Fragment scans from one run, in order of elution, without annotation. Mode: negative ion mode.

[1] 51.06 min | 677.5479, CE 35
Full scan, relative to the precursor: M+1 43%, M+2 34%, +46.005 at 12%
s (> 50 %):
599.0364,641.5476
m (15–50 %):
507.7670,582.2895,612.7141,623.1948,659.7779,677.5551

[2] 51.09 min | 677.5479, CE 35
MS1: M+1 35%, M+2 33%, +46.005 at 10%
s (> 50 %):
641.5906,659.4064
m (15–50 %):
393.8503,600.3798,613.0827

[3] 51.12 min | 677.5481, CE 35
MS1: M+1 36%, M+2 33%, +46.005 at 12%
s (> 50 %):
545.8604,641.4786
m (15–50 %):
304.7377,423.0512,507.2330,658.1060,659.3365

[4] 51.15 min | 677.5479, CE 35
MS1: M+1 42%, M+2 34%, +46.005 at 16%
s (> 50 %):
519.6194,659.6875
m (15–50 %):
406.1611,454.1063,589.1693,599.1542,605.6246,613.0777,618.7658,623.1417

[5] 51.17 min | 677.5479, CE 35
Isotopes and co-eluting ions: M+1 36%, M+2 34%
s (> 50 %):
393.4639,523.2878
m (15–50 %):
455.4874,551.4556,563.4072,593.1921,621.4233,623.4368,633.9260,639.3660,641.6241

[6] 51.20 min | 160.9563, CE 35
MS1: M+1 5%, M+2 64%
s (> 50 %):
124.9751

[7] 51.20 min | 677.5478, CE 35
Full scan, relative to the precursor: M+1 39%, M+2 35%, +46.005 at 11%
s (> 50 %):
592.9179,600.3271,633.5619,659.4838
m (15–50 %):
295.3326,591.0306,612.9145,615.8663,677.5530

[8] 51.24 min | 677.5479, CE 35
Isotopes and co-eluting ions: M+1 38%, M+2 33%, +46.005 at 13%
s (> 50 %):
599.1819,659.2512
m (15–50 %):
450.6661,465.9175,633.1013,633.8357,641.4507

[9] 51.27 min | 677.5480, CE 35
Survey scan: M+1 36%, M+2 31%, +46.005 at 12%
s (> 50 %):
623.2455,633.5817,641.7501
m (15–50 %):
457.3648,519.4580,600.5552,619.5638,659.2501

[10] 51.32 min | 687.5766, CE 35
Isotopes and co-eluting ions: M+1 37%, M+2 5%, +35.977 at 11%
s (> 50 %):
641.5618

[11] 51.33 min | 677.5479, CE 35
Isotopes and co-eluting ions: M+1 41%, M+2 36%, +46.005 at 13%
s (> 50 %):
240.9204,455.3099,593.0678
m (15–50 %):
367.1407

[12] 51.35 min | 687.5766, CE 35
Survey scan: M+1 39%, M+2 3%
s (> 50 %):
641.6562

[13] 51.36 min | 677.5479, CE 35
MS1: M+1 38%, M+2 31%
s (> 50 %):
639.7952,660.2618
m (15–50 %):
296.9446,407.1973,455.0290,521.6767,592.9931,600.5369,623.4906,641.6157,657.4921,658.3160

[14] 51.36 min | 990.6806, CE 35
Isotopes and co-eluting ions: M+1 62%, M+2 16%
s (> 50 %):
954.4429
m (15–50 %):
679.3461,936.4176,946.3010,953.5094,955.0533,970.4750,971.5333
w (≤ 15 %):
806.1881,905.7157

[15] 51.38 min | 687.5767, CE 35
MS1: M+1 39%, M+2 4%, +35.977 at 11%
s (> 50 %):
641.6425

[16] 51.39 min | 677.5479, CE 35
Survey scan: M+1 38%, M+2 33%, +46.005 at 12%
s (> 50 %):
327.8649,433.4808,442.8792,451.4644,581.2346,593.0409,599.5729,600.2310,619.3069,641.2990,659.4379,677.5554

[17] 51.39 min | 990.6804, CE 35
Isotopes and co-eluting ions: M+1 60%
s (> 50 %):
737.2762,757.7759,954.5015,970.5657
m (15–50 %):
303.8256,321.1920,728.4207,946.0009,969.8383,971.9794

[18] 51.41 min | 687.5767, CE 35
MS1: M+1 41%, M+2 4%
s (> 50 %):
641.5792

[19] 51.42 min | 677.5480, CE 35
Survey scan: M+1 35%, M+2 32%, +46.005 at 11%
s (> 50 %):
633.3210
m (15–50 %):
219.0605,542.5856,555.1248,578.4528,592.8525,612.8914,619.3560,637.1857,659.5807

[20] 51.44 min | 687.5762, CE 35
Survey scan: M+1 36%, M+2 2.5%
s (> 50 %):
641.6229

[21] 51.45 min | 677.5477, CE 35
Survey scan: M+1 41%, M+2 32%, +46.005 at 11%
s (> 50 %):
600.2756,641.5766
m (15–50 %):
528.1057,545.2840,553.3224,592.2277,633.1814,657.8026,659.4871

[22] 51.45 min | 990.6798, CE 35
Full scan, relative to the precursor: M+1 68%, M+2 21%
s (> 50 %):
953.5000,971.1613
m (15–50 %):
735.2665,880.5603,938.8027,954.3384

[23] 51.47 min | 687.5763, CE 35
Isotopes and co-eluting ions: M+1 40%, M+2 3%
s (> 50 %):
641.5225
w (≤ 15 %):
671.4778

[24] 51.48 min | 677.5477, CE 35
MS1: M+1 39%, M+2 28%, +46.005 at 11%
s (> 50 %):
641.4741,659.7924
m (15–50 %):
381.0477,413.8971,455.2339,476.0955,521.8982,603.4255,615.3587,623.2985,630.8009

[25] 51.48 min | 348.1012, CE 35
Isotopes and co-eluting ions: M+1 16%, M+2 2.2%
s (> 50 %):
207.0593,304.0727

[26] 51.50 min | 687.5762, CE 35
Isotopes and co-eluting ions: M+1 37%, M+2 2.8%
s (> 50 %):
641.4927

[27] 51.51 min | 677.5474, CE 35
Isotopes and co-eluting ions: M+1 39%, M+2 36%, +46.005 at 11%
s (> 50 %):
393.3295,641.4533
m (15–50 %):
435.3405,481.4037,501.4587,592.9903,630.9112,633.8608,659.7186

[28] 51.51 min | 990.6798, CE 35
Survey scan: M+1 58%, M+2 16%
s (> 50 %):
954.4380
m (15–50 %):
633.1985,938.1044,971.6810
w (≤ 15 %):
602.2733

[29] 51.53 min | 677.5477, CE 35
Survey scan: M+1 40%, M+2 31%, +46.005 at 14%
s (> 50 %):
368.0505,393.1288,437.0871,641.5314
m (15–50 %):
199.0218,255.2752,423.3176,551.2939,561.8627,599.7645,623.3343,658.8890

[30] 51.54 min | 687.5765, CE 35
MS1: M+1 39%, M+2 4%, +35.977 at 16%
s (> 50 %):
641.5112

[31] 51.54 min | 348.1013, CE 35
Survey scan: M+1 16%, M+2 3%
s (> 50 %):
207.0342,304.0595

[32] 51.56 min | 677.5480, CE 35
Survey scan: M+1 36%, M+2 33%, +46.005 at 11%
s (> 50 %):
600.1603,615.8417,633.0206,641.6675,659.5837
m (15–50 %):
271.1387,423.4095,593.3471,645.3410

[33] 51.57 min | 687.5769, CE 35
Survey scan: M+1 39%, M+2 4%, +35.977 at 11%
s (> 50 %):
641.5184

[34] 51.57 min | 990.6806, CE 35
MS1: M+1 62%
s (> 50 %):
971.7802
m (15–50 %):
807.2516,894.6238,953.4783,970.9080,974.6907

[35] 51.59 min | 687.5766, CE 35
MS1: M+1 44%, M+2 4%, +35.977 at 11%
s (> 50 %):
641.5714

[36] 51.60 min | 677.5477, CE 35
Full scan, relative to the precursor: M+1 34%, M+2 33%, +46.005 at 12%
s (> 50 %):
632.8798,641.4786,655.4736,659.7320
m (15–50 %):
348.0275,393.4028,414.3732,454.0301,549.4869,577.5938,581.3546,599.3099,600.2197,640.4788

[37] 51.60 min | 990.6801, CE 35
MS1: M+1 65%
s (> 50 %):
632.6685,971.5985
m (15–50 %):
624.5029,678.9514,869.8500,936.2085,953.6334,954.5139,970.5613

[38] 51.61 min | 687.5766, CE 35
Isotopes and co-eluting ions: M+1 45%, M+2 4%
s (> 50 %):
641.5482
w (≤ 15 %):
671.5066

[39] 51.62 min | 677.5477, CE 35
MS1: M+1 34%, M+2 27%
s (> 50 %):
600.2034
m (15–50 %):
291.2416,367.0723,432.8188,617.6251,633.7605,641.4103,657.4955

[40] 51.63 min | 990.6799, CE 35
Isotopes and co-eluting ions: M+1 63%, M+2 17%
s (> 50 %):
954.7472
m (15–50 %):
970.4495,971.8762

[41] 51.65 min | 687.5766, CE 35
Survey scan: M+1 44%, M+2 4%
s (> 50 %):
641.5804

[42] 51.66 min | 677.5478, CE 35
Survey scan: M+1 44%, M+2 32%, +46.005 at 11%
s (> 50 %):
605.1829,641.2870,659.7737
m (15–50 %):
327.8577,420.2864,473.8343,521.8207,549.5294,616.0257,631.4359,632.5900
w (≤ 15 %):
211.1675

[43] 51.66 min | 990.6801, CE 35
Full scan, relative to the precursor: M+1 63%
s (> 50 %):
609.2378,658.5822,707.3457,938.4517,953.7997,954.6416,970.0264
m (15–50 %):
617.9236,722.1512,730.1578,764.8316,859.9468,895.6519

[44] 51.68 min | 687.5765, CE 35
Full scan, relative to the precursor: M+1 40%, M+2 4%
s (> 50 %):
641.5418

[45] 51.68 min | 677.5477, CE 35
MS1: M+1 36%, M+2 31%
s (> 50 %):
641.7197,657.1567
m (15–50 %):
322.7954,488.9169,589.3269,592.7288,600.0229,600.6368,603.4835,612.9430,620.1335,623.3715,633.3930,659.8508

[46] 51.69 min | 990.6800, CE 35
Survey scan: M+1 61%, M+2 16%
s (> 50 %):
932.5809,947.2446,970.3389
m (15–50 %):
805.4585,938.8329,939.4421,951.8978,954.7621,969.7235,971.3909,973.6704

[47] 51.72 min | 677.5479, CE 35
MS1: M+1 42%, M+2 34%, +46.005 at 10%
s (> 50 %):
561.3309,641.6192,677.5544
m (15–50 %):
347.0220,458.9302,473.2736,599.6379,615.0024,632.5248,639.7322,659.5145

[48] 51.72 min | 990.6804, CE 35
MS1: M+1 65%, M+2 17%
s (> 50 %):
736.5168,787.5427,954.7151,971.6310
m (15–50 %):
624.3046,806.7100,841.8481,843.1190,864.0238,969.5814,973.5881,989.1636

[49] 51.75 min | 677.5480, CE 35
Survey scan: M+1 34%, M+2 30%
s (> 50 %):
597.7286
m (15–50 %):
393.1664,421.4823,590.8929,599.3525,600.4193,607.8132,619.5961,641.3366,641.9953,660.2009
w (≤ 15 %):
633.4988

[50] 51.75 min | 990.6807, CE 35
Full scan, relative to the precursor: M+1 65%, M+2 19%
s (> 50 %):
753.4730,954.4016
m (15–50 %):
660.6377,700.6368,899.6008,938.8778,971.5577,972.5594
w (≤ 15 %):
803.1919

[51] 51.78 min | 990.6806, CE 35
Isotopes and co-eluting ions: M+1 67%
s (> 50 %):
954.5850,972.3137
m (15–50 %):
881.9141,932.3275,938.8330,953.8539
w (≤ 15 %):
971.0472

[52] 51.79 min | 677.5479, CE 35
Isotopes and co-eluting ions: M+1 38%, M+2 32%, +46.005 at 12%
s (> 50 %):
294.2145,633.6006,658.6653,660.7902
m (15–50 %):
395.4356,438.5033,593.0815,613.1734,641.1748,641.9614,659.6743

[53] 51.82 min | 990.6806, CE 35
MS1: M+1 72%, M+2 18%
s (> 50 %):
954.5234,970.5615,990.6804
m (15–50 %):
709.8811,711.1075,738.1152,804.5923,860.0260,971.9127

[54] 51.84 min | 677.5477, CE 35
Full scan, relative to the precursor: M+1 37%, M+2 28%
s (> 50 %):
328.2437,474.7588,523.3115
m (15–50 %):
441.2077,593.2000,597.5632,612.7446,641.3295,657.4898,658.2131,659.2603

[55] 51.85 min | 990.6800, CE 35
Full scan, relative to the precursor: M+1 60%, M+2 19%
s (> 50 %):
739.3130,806.5183,932.9556,954.2764
m (15–50 %):
933.6389,955.1333,969.4966

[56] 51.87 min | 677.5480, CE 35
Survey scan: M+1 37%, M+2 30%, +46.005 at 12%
s (> 50 %):
454.1283,615.4152,641.2830

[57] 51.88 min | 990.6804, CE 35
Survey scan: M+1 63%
s (> 50 %):
954.7472
m (15–50 %):
807.6619,914.5203,938.5566,970.6993
w (≤ 15 %):
806.5939,953.8496,971.7034

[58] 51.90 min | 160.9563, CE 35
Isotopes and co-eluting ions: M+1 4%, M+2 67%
s (> 50 %):
125.0501

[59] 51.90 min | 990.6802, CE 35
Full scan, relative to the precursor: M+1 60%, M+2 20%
s (> 50 %):
971.0696
m (15–50 %):
512.9716,806.5537,855.5437,934.0392,953.2578,954.8934,972.8730

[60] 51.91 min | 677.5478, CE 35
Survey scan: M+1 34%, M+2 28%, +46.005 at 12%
s (> 50 %):
657.3475
m (15–50 %):
284.3535,483.1309,500.2709,530.0566,600.2397,630.7411

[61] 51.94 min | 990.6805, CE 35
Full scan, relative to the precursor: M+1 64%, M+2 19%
s (> 50 %):
954.7560
m (15–50 %):
669.5026,970.8109,972.7185
w (≤ 15 %):
700.6086,876.5018,932.0319,953.6372,958.0933

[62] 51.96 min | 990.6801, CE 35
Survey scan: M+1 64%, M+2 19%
s (> 50 %):
492.2106,806.9130,939.1260,945.4436,954.7343
m (15–50 %):
605.6307,742.2309,899.7992,936.3574,973.6975

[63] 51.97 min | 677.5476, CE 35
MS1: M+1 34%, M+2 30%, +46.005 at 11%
s (> 50 %):
634.0280,641.6307,659.5390
m (15–50 %):
456.0516,600.6119,612.9683,623.4451,631.3314,632.9639,657.0724,658.9141

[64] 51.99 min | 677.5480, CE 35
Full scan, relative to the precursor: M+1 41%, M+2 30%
s (> 50 %):
600.5135,641.3537
m (15–50 %):
310.8100,328.9872,592.9709,605.2593,642.0225

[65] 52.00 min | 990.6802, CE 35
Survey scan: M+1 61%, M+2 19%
s (> 50 %):
954.4850
m (15–50 %):
630.4108,759.8663,784.7377,881.6741,916.2247,932.2772,932.9712,944.6792,971.7146
w (≤ 15 %):
593.3842,953.4684

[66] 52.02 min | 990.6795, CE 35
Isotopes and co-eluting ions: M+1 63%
s (> 50 %):
575.5356,583.6804,954.0930,970.5140,973.6663
m (15–50 %):
564.3263,700.7061,932.7172,936.5070,939.1108,946.8516

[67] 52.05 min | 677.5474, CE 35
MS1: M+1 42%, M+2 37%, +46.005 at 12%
s (> 50 %):
384.3699,593.0897,640.9963,659.7695
m (15–50 %):
582.3815,613.1653,617.9771,631.4675,633.8827,656.8824,657.5546,658.1721

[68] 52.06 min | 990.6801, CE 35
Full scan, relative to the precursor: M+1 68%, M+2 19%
s (> 50 %):
601.2317,954.4362,970.7334,972.3160
m (15–50 %):
322.3784,407.2040,493.2280,659.5157,804.5997,896.3025

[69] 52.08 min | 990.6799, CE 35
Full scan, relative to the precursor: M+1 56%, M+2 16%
s (> 50 %):
806.4935,938.7352,954.0635
m (15–50 %):
321.3145,348.1637,699.7676,792.2290,857.7455,947.5693,955.1367,960.9263,969.5983

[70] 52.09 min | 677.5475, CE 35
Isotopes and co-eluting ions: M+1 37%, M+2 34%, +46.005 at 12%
s (> 50 %):
581.3274,600.4705,659.0820
m (15–50 %):
354.3649
w (≤ 15 %):
623.4748

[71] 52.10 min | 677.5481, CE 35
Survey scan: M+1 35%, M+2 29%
s (> 50 %):
641.2903
m (15–50 %):
287.0067,599.6377,600.6055,641.9139,644.1832,659.6091
w (≤ 15 %):
442.1779,656.8917

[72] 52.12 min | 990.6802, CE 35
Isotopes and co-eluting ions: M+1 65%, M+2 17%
s (> 50 %):
954.4730,970.4988
m (15–50 %):
603.4219,686.6973,700.8318,738.3389,782.5936,806.8815,894.6959,946.1360,971.5597,972.4182

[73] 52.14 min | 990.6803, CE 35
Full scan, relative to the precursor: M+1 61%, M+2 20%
s (> 50 %):
699.3012,932.4919,939.1013,954.3577,970.2734
m (15–50 %):
934.2836,955.0812,971.6823

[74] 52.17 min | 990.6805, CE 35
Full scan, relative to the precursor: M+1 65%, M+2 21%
s (> 50 %):
708.1226,936.5637,946.4086,954.8152,972.4395
m (15–50 %):
818.6381,910.1536,932.5479,970.9324

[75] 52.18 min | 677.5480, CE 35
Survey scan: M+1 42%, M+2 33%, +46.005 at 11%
s (> 50 %):
659.5326
m (15–50 %):
413.4241,575.4711,593.5047,597.9931,600.2139,605.2645,641.4169,657.5091

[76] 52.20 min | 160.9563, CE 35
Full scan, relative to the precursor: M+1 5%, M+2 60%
s (> 50 %):
125.0407

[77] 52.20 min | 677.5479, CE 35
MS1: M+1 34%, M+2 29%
s (> 50 %):
583.0000,641.5543,659.3736
m (15–50 %):
271.2202,507.9171,592.9125,597.6799,599.4247,615.7629,622.9335

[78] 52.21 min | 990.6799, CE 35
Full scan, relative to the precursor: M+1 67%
s (> 50 %):
953.7440,954.6086
m (15–50 %):
819.8915,894.6256,932.6394,938.8640,946.0347,970.5908,989.0591
w (≤ 15 %):
806.4094,972.5861

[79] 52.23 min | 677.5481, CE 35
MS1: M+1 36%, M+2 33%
s (> 50 %):
269.2987,454.8438,599.4730,623.3156,633.3708,659.4305
m (15–50 %):
481.3900,600.6245,615.0964,631.6889,641.6218

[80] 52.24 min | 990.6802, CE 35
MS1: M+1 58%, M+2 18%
s (> 50 %):
428.9608,732.3846,970.5549
m (15–50 %):
604.4537,699.6371,721.0883,730.8632,806.2286,930.4519,933.5824,954.8097

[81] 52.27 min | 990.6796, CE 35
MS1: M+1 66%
s (> 50 %):
954.7732
m (15–50 %):
546.9626,932.5714,936.6805,938.8027,972.6621
w (≤ 15 %):
710.2576,779.7454,832.4562,971.9303

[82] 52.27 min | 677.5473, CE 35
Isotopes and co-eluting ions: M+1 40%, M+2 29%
s (> 50 %):
619.6364,641.6175,659.0656,659.8679
m (15–50 %):
420.4536,423.5180,633.1448

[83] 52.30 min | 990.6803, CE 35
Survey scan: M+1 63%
s (> 50 %):
954.3883,970.1888
m (15–50 %):
605.2930,805.0577,932.4779,933.2841,953.1567,972.0819
w (≤ 15 %):
935.9113

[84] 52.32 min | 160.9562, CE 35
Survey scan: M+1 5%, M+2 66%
s (> 50 %):
125.0427

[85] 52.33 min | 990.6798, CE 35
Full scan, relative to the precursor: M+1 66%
s (> 50 %):
953.2863,954.7144,970.7600
m (15–50 %):
770.2271,974.6083

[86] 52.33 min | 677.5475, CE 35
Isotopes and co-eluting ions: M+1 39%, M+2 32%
s (> 50 %):
659.5117
m (15–50 %):
485.3918,600.2193,623.4222,638.2523,641.3932,677.5437
w (≤ 15 %):
467.4152,658.4366

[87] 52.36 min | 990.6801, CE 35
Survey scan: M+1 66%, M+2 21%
s (> 50 %):
970.5486
m (15–50 %):
567.4567,953.8228,954.7654,971.5652,972.5017

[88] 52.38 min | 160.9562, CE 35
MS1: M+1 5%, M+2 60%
s (> 50 %):
125.0607

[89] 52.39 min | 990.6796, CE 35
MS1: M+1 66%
s (> 50 %):
931.5729,953.7198,954.4323,971.4562
m (15–50 %):
491.4254,493.1299,495.1471,660.0009,677.5567,700.7947,933.0331,970.3729,973.0376

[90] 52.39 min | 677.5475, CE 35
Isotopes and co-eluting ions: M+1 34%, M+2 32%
s (> 50 %):
641.5118,659.3417
m (15–50 %):
255.2654,397.4267,591.6786,599.2841,657.2921

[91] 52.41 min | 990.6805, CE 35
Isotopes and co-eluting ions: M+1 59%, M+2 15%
s (> 50 %):
954.3691
m (15–50 %):
972.6980
w (≤ 15 %):
530.5682,609.5384,619.2451,629.9811,659.7856,970.4276,971.4089

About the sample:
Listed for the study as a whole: Jatropha curcas, blank sample
Mass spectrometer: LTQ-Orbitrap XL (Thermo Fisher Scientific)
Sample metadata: tissue: fruit; organism: Jatropha curcas; dev stage: stage 4
Project: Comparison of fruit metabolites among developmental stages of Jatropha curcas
